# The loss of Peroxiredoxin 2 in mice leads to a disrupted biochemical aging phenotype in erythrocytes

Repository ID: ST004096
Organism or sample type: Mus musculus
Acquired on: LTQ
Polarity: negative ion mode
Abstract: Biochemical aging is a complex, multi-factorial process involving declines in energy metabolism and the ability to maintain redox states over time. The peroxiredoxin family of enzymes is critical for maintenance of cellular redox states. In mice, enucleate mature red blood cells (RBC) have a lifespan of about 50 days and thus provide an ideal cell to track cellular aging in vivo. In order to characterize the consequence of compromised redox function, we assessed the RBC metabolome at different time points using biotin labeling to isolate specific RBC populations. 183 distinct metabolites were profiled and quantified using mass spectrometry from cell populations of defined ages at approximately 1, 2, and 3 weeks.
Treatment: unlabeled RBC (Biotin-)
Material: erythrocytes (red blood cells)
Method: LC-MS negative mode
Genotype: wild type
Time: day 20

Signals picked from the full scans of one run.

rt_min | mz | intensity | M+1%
6.21 | 902.6 | 7.8e3 | -
6.21 | 328.6 | 7.5e3 | -
6.21 | 653.9 | 6.4e3 | -
6.21 | 176.2 | 5.3e3 | -
6.21 | 552.6 | 4.7e3 | -
6.21 | 397.7 | 4.3e3 | -
6.21 | 430.5 | 3.8e3 | -
6.21 | 401.3 | 3.8e3 | -
6.21 | 400.4 | 3.8e3 | -
6.21 | 369.8 | 3.6e3 | -
6.21 | 389.0 | 3.0e3 | -
6.21 | 747.2 | 2.3e3 | -
6.21 | 908.3 | 1.8e3 | -
6.22 | 382.5 | 6.2e3 | -
6.22 | 258.4 | 3.4e3 | -
6.22 | 428.9 | 3.4e3 | -
6.22 | 815.8 | 2.3e3 | -
6.22 | 380.4 | 2.3e3 | -
6.22 | 680.7 | 1.7e3 | -
6.23 | 692.1 | 8.0e3 | -
6.23 | 881.8 | 6.6e3 | 63
6.23 | 902.9 | 4.8e3 | -
6.23 | 857.3 | 4.6e3 | -
6.23 | 416.3 | 4.0e3 | -
6.23 | 302.4 | 2.7e3 | -
6.23 | 414.5 | 2.5e3 | -
6.23 | 482.4 | 2.3e3 | -
6.23 | 651.6 | 2.0e3 | -
6.23 | 920.5 | 1.4e3 | -
6.23 | 870.2 | 1.2e4 | -
6.23 | 506.5 | 1.1e4 | -
6.23 | 861.1 | 1.0e4 | 73
6.23 | 835.8 | 8.9e3 | -
6.23 | 809.0 | 6.3e3 | -
6.23 | 887.1 | 6.1e3 | -
6.23 | 840.4 | 4.3e3 | -
6.23 | 386.9 | 3.4e3 | -
6.23 | 340.4 | 3.2e3 | -
6.23 | 752.5 | 3.2e3 | -
6.23 | 462.3 | 3.0e3 | -
6.23 | 353.7 | 2.5e3 | -
6.23 | 369.3 | 2.4e3 | -
6.23 | 310.3 | 1.9e3 | -
6.23 | 290.3 | 1.6e3 | -
6.24 | 144.2 | 6.5e3 | -
6.24 | 407.6 | 5.4e3 | -
6.24 | 327.4 | 5.3e3 | -
6.24 | 869.5 | 4.2e3 | -
6.24 | 880.1 | 3.8e3 | 88
6.24 | 849.2 | 3.5e3 | -
6.24 | 823.2 | 3.3e3 | -
6.24 | 478.4 | 3.2e3 | -
6.24 | 240.3 | 3.0e3 | -
6.24 | 235.2 | 2.7e3 | -
6.24 | 323.3 | 2.5e3 | -
6.24 | 642.3 | 2.3e3 | -
6.24 | 321.5 | 2.2e3 | -
6.24 | 591.5 | 2.0e3 | -
6.24 | 289.3 | 1.7e3 | -
6.24 | 377.4 | 1.3e3 | -
6.25 | 846.3 | 7.7e3 | -
6.25 | 693.0 | 6.7e3 | -
6.25 | 463.7 | 4.8e3 | -
6.25 | 399.8 | 4.7e3 | -
6.25 | 324.5 | 3.7e3 | -
6.25 | 394.4 | 3.7e3 | -
6.25 | 553.6 | 3.7e3 | -
6.25 | 700.6 | 3.1e3 | -
6.25 | 644.7 | 2.8e3 | -
6.25 | 386.0 | 2.7e3 | -
6.25 | 368.4 | 1.8e3 | -
6.25 | 146.1 | 1.2e4 | -
6.25 | 807.8 | 1.0e4 | -
6.25 | 464.4 | 8.7e3 | -
6.25 | 398.7 | 8.1e3 | -
6.25 | 506.8 | 8.1e3 | -
6.25 | 554.6 | 7.7e3 | -
6.25 | 691.1 | 6.9e3 | -
6.25 | 505.4 | 5.0e3 | -
6.25 | 326.5 | 4.2e3 | -
6.25 | 344.1 | 3.8e3 | -
6.25 | 781.4 | 2.5e3 | -
6.25 | 218.1 | 2.4e3 | -
6.25 | 493.5 | 2.4e3 | -
6.25 | 537.4 | 2.2e3 | -
6.25 | 361.3 | 2.2e3 | -
6.25 | 534.9 | 2.0e3 | -
6.25 | 370.3 | 1.8e3 | -
6.25 | 263.3 | 1.4e3 | -
6.26 | 678.1 | 1.2e4 | 45
6.26 | 330.7 | 1.0e4 | -
6.26 | 847.6 | 8.6e3 | -
6.26 | 808.2 | 7.6e3 | -
6.26 | 637.6 | 7.3e3 | -
6.26 | 692.6 | 7.1e3 | -
6.26 | 795.3 | 6.6e3 | 60
6.26 | 343.2 | 5.5e3 | -
6.26 | 723.4 | 5.2e3 | -
6.26 | 505.9 | 5.1e3 | -
6.26 | 212.1 | 4.5e3 | -
